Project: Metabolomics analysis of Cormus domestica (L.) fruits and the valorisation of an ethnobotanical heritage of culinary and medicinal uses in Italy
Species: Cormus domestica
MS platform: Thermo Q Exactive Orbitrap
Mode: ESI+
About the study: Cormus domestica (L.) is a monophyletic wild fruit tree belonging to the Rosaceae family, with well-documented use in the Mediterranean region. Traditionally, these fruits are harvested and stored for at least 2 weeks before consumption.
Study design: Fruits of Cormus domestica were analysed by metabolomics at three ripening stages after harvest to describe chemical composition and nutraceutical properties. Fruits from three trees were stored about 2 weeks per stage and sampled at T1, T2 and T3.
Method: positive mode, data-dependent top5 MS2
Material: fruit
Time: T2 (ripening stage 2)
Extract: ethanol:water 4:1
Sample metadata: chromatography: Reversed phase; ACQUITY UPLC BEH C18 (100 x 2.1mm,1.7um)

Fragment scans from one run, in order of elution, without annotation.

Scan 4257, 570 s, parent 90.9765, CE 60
{"ms2": [[65.039, 999], [62.982, 357], [61.028, 587], [59.049, 302]]}

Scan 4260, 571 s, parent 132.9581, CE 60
{"ms2": [[123.014, 187], [119.019, 312], [118.968, 18], [109.035, 23], [105.003, 999], [104.963, 32], [101.008, 42], [91.024, 55], [90.948, 41], [86.993, 714], [72.937, 59], [68.982, 273], [59.930, 27], [56.942, 90]]}

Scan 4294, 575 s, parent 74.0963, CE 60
{"ms2": [[74.097, 999], [56.050, 7]]}

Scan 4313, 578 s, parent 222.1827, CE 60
{"ms2": [[222.185, 762], [135.044, 374], [107.050, 316], [91.054, 638], [87.044, 932], [84.960, 999]]}

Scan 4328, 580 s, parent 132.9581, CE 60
{"ms2": [[123.014, 179], [119.019, 289], [118.968, 19], [109.035, 27], [105.003, 999], [104.964, 29], [101.008, 37], [91.024, 48], [90.948, 44], [86.993, 654], [72.937, 42], [68.982, 218], [59.930, 22], [56.942, 72]]}

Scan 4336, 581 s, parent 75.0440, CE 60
{"ms2": [[75.100, 540], [75.044, 999]]}

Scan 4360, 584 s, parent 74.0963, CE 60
{"ms2": [[74.097, 999], [56.050, 6]]}

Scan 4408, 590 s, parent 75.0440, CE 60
{"ms2": [[75.044, 999], [65.904, 6], [58.065, 6]]}

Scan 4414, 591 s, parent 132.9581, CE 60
{"ms2": [[123.014, 178], [119.019, 305], [109.035, 18], [105.070, 17], [105.003, 999], [104.964, 29], [101.008, 40], [91.024, 62], [90.948, 41], [86.993, 658], [72.937, 41], [68.982, 237], [59.930, 25], [56.942, 64]]}

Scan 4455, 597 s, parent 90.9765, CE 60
{"ms2": [[62.982, 915], [61.028, 702], [59.049, 999], [51.935, 215]]}

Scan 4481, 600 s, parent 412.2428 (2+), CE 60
{"ms2": [[802.502, 136], [801.498, 999], [412.243, 442], [375.200, 24], [287.147, 26], [243.120, 22], [199.096, 24], [171.062, 21], [155.068, 38], [127.037, 30], [111.042, 46], [91.462, 34], [89.056, 41], [83.010, 22]]}

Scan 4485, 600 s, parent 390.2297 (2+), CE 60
{"ms2": [[758.476, 126], [757.472, 999], [419.227, 20], [390.230, 121], [331.174, 20], [243.121, 20], [199.094, 22], [171.063, 24], [155.068, 32], [111.042, 44], [91.462, 18], [84.165, 32], [84.159, 28], [83.010, 26]]}

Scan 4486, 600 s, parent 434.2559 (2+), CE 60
{"ms2": [[846.527, 108], [845.524, 712], [434.257, 999], [287.148, 27], [243.121, 25], [199.094, 23], [171.063, 23], [155.068, 33], [121.065, 25], [111.042, 38], [93.948, 30], [91.462, 35], [89.060, 28], [83.010, 23]]}

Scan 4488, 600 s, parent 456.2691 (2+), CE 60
{"ms2": [[890.552, 72], [889.550, 401], [456.270, 999], [287.148, 17], [243.120, 14], [199.094, 20], [155.067, 16], [127.037, 15], [121.065, 17], [114.066, 15], [111.042, 22], [98.840, 16], [91.054, 14], [89.060, 21]]}

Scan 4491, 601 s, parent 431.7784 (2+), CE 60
{"ms2": [[845.523, 469], [801.492, 69], [734.401, 98], [733.399, 999], [713.444, 120], [669.423, 128], [569.316, 94], [525.288, 118], [481.268, 68], [407.204, 56], [133.086, 83], [121.065, 87], [111.042, 66], [89.060, 230]]}

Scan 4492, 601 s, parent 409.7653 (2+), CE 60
{"ms2": [[802.502, 118], [801.498, 795], [690.377, 96], [689.373, 999], [669.416, 85], [625.389, 56], [525.288, 53], [481.263, 50], [199.095, 53], [121.065, 59], [111.042, 64], [91.459, 56], [89.060, 150], [57.070, 982]]}

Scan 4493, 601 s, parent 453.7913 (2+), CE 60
{"ms2": [[889.553, 299], [845.524, 240], [778.427, 121], [777.425, 999], [757.472, 146], [713.445, 126], [613.343, 131], [569.313, 169], [525.289, 113], [451.230, 96], [407.205, 91], [133.086, 110], [121.065, 152], [89.060, 327]]}

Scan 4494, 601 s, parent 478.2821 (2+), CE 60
{"ms2": [[934.579, 42], [933.577, 257], [595.330, 11], [478.283, 999], [419.223, 13], [331.173, 10], [287.148, 12], [243.121, 17], [199.094, 14], [155.068, 17], [127.037, 12], [119.570, 16], [111.042, 21], [89.060, 13]]}

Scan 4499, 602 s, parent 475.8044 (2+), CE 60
{"ms2": [[933.567, 156], [889.541, 111], [821.451, 999], [801.490, 112], [757.476, 201], [657.361, 133], [613.342, 195], [569.312, 212], [407.204, 97], [133.086, 141], [121.065, 179], [91.459, 134], [91.054, 98], [89.060, 408]]}

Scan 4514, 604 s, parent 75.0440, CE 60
{"ms2": [[75.100, 360], [75.044, 999], [74.988, 5]]}

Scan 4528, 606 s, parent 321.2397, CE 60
{"ms2": [[321.239, 999], [293.676, 225], [248.889, 215], [223.926, 186], [216.768, 194], [138.954, 255], [136.953, 240], [118.986, 200], [117.072, 181], [91.054, 190], [91.019, 198], [84.960, 231], [79.054, 258], [67.054, 189]]}

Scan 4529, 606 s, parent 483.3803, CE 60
{"ms2": [[483.382, 999], [120.844, 17], [53.709, 35], [53.706, 29]]}

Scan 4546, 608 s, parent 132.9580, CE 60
{"ms2": [[123.014, 193], [119.019, 293], [118.967, 17], [109.035, 23], [105.003, 999], [104.964, 27], [101.008, 41], [91.024, 53], [90.948, 29], [86.993, 672], [72.937, 41], [68.982, 228], [59.930, 22], [56.942, 61]]}

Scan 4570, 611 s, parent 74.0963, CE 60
{"ms2": [[74.097, 999], [56.058, 6]]}

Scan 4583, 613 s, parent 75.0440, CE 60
{"ms2": [[75.100, 312], [75.044, 999], [74.988, 6]]}

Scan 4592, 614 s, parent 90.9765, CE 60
{"ms2": [[90.977, 148], [65.039, 298], [62.982, 999], [61.028, 475], [59.049, 914]]}

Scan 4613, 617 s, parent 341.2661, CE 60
{"ms2": [[341.267, 999], [123.117, 11], [109.101, 11], [97.101, 6], [95.086, 20], [93.070, 8], [90.977, 13], [83.085, 10], [81.070, 15], [69.070, 19], [67.054, 11], [57.070, 9], [56.965, 6], [55.054, 10]]}

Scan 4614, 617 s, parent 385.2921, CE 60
{"ms2": [[385.293, 999], [324.328, 12], [96.322, 17]]}

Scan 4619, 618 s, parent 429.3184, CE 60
{"ms2": [[429.319, 999], [107.329, 17]]}

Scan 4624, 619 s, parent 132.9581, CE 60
{"ms2": [[123.014, 178], [119.019, 331], [118.967, 15], [109.035, 28], [105.003, 999], [104.964, 22], [101.008, 46], [91.024, 57], [90.948, 29], [86.993, 728], [72.937, 35], [68.982, 266], [59.930, 26], [56.942, 60]]}

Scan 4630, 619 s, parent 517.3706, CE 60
{"ms2": [[517.372, 999], [264.231, 15], [129.342, 12], [91.460, 12], [57.486, 33], [57.483, 25]]}

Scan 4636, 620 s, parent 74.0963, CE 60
{"ms2": [[74.097, 999], [56.058, 5]]}

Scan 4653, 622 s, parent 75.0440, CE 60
{"ms2": [[75.100, 282], [75.044, 999], [74.988, 6]]}

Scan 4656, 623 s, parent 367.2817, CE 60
{"ms2": [[367.283, 999], [321.164, 15], [285.992, 12], [282.816, 14], [151.056, 12], [109.101, 19], [95.086, 16], [85.016, 11], [84.901, 11], [83.086, 12], [69.070, 24], [67.054, 15], [56.965, 16], [55.054, 14]]}

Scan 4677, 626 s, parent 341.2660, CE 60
{"ms2": [[341.267, 999], [90.977, 11]]}

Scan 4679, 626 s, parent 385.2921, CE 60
{"ms2": [[385.293, 999], [96.322, 17]]}

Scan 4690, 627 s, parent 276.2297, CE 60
{"ms2": [[276.232, 700], [223.185, 613], [167.614, 470], [164.559, 493], [160.291, 558], [123.181, 586], [103.536, 489], [91.460, 999], [86.372, 445], [82.123, 470], [76.152, 478], [59.873, 394], [58.495, 373], [57.070, 563]]}

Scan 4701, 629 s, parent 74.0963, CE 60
{"ms2": [[74.097, 999], [56.058, 7]]}

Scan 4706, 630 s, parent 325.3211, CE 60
{"ms2": [[317.662, 398], [266.973, 369], [184.888, 312], [109.101, 492], [95.086, 660], [84.960, 362], [83.085, 433], [81.070, 793], [79.055, 575], [69.070, 709], [67.054, 999], [57.070, 413], [56.965, 363], [55.054, 690]]}

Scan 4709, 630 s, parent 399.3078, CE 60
{"ms2": [[399.418, 6], [399.309, 999], [399.222, 5], [399.199, 7]]}

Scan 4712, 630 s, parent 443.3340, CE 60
{"ms2": [[443.335, 999], [110.833, 12]]}

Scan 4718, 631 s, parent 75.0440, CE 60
{"ms2": [[75.100, 280], [75.044, 999], [74.988, 7]]}

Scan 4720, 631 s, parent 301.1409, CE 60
{"ms2": [[301.141, 999], [269.091, 90], [240.233, 189], [86.097, 75], [84.960, 116], [83.085, 71], [81.070, 100], [69.070, 92], [67.054, 66], [60.958, 60], [57.070, 81]]}

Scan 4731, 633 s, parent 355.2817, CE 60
{"ms2": [[355.282, 999], [95.085, 6], [90.977, 7], [88.076, 6], [81.070, 8], [67.054, 10]]}

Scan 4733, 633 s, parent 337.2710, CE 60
{"ms2": [[337.272, 999], [248.105, 93], [228.893, 101], [204.889, 94], [181.835, 98], [95.086, 147], [93.070, 90], [91.054, 105], [84.960, 206], [81.070, 239], [69.070, 132], [67.054, 230], [55.055, 106], [51.940, 78]]}

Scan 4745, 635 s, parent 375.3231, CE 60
{"ms2": [[375.324, 999], [270.275, 7], [109.101, 8], [107.918, 5], [90.977, 12], [67.054, 6], [56.902, 5]]}

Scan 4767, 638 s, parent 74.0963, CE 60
{"ms2": [[74.097, 999], [56.058, 7]]}

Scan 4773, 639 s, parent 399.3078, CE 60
{"ms2": [[399.309, 999], [84.960, 6], [57.070, 7]]}

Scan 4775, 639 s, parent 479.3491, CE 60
{"ms2": [[479.353, 999], [461.205, 111], [261.283, 74], [179.162, 59], [97.960, 60], [69.070, 63], [62.911, 47], [55.054, 63]]}

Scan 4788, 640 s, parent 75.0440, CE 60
{"ms2": [[75.100, 274], [75.044, 999], [74.988, 7]]}

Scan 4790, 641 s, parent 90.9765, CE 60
{"ms2": [[90.977, 381], [65.039, 279], [62.982, 999], [61.028, 389], [59.049, 816]]}

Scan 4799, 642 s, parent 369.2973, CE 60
{"ms2": [[369.298, 999], [56.965, 6]]}

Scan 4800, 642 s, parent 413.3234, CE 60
{"ms2": [[413.324, 999], [301.142, 18], [189.016, 6], [103.330, 19]]}

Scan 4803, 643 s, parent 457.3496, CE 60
{"ms2": [[457.351, 999], [114.337, 19], [50.817, 35], [50.814, 26]]}

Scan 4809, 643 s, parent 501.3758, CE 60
{"ms2": [[501.377, 999], [125.343, 14], [90.977, 6], [55.709, 31], [55.706, 25]]}

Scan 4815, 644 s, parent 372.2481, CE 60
{"ms2": [[304.262, 93], [90.977, 999]]}

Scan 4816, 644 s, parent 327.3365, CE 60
{"ms2": [[185.231, 693], [174.795, 695], [135.952, 583], [109.101, 788], [95.048, 508], [93.070, 707], [91.054, 662], [89.988, 494], [89.060, 481], [81.070, 826], [69.070, 719], [67.054, 999], [57.070, 608], [55.054, 930]]}

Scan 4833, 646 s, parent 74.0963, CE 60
{"ms2": [[74.097, 999], [56.058, 6]]}

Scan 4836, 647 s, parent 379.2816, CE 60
{"ms2": [[379.283, 999], [371.981, 276], [351.062, 265], [348.312, 274], [329.871, 281], [223.202, 252], [183.052, 280], [124.879, 298], [116.843, 301], [113.935, 231], [105.071, 258], [83.086, 304], [69.070, 361], [60.081, 206]]}

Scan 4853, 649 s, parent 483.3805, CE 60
{"ms2": [[483.382, 999], [393.253, 6], [165.982, 6], [120.844, 13], [90.977, 7], [89.060, 9], [86.886, 5], [69.070, 6]]}

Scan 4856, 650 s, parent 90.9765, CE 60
{"ms2": [[90.977, 338], [62.982, 999], [61.028, 317], [59.049, 828]]}

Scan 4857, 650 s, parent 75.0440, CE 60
{"ms2": [[75.100, 269], [75.044, 999], [74.988, 6]]}

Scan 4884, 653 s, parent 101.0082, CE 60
{"ms2": [[69.070, 266], [59.049, 999]]}

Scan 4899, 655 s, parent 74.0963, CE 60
{"ms2": [[74.097, 999], [74.068, 10], [74.060, 14]]}

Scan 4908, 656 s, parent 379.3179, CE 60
{"ms2": [[379.320, 999], [198.145, 98], [183.051, 111], [121.064, 91], [98.048, 80], [90.977, 190], [83.010, 262], [69.070, 123], [57.070, 83]]}

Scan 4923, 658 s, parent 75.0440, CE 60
{"ms2": [[75.100, 274], [75.044, 999], [74.988, 7]]}

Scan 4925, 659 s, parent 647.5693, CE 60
{"ms2": [[647.571, 999], [161.891, 14], [71.953, 35], [71.948, 30]]}

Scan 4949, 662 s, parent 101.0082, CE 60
{"ms2": [[69.070, 290], [59.049, 999]]}

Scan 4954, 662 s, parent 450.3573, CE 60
{"ms2": [[60.081, 999]]}

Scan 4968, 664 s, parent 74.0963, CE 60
{"ms2": [[74.097, 999], [56.058, 5]]}

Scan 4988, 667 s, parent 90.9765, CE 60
{"ms2": [[62.982, 999], [59.049, 456]]}

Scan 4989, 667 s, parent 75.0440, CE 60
{"ms2": [[75.100, 314], [75.044, 999], [74.988, 8]]}

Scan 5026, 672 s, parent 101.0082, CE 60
{"ms2": [[69.070, 287], [59.049, 999]]}

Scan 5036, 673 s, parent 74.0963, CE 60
{"ms2": [[74.097, 999], [74.068, 10], [74.060, 13]]}

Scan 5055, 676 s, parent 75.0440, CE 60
{"ms2": [[75.100, 309], [75.044, 999], [74.988, 7]]}

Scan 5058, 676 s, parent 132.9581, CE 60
{"ms2": [[123.014, 151], [119.019, 355], [118.967, 14], [109.035, 22], [105.003, 999], [101.008, 55], [91.024, 55], [90.948, 17], [86.993, 825], [72.937, 14], [70.998, 15], [68.982, 326], [59.930, 20], [56.942, 26]]}

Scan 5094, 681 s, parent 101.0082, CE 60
{"ms2": [[69.070, 303], [67.054, 12], [59.049, 999]]}

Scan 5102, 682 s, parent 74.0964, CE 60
{"ms2": [[74.097, 999], [74.068, 7], [74.060, 13]]}

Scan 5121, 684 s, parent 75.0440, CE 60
{"ms2": [[75.100, 348], [75.044, 999], [74.988, 8]]}

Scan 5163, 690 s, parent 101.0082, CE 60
{"ms2": [[86.993, 11], [69.070, 306], [59.049, 999]]}

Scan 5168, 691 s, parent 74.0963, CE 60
{"ms2": [[74.097, 999], [74.068, 9], [74.060, 10]]}

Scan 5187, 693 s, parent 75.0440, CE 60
{"ms2": [[75.100, 336], [75.044, 999], [74.988, 8]]}

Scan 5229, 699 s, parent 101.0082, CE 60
{"ms2": [[69.070, 309], [59.049, 999]]}

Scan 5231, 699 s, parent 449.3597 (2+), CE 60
{"ms2": [[587.460, 15], [574.606, 17], [449.359, 999], [376.580, 15], [337.234, 31], [309.204, 30], [217.175, 15], [207.029, 145], [179.034, 22], [158.965, 36], [151.039, 14], [136.016, 37], [91.460, 19], [90.977, 138]]}

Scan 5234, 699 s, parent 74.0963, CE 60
{"ms2": [[74.097, 999], [74.068, 8], [74.060, 12]]}

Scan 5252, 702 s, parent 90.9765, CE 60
{"ms2": [[87.250, 381], [73.548, 271], [62.982, 999]]}

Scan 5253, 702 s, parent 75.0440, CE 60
{"ms2": [[75.100, 375], [75.044, 999], [74.988, 6]]}

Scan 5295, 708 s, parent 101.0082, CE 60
{"ms2": [[86.993, 11], [69.070, 313], [59.049, 999]]}

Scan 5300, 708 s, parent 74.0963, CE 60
{"ms2": [[74.097, 999], [74.068, 7], [74.060, 9]]}

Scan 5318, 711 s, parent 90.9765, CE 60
{"ms2": [[90.976, 295], [62.982, 999], [61.972, 230], [59.049, 453]]}

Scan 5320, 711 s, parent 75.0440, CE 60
{"ms2": [[75.100, 479], [75.044, 999], [74.988, 11]]}
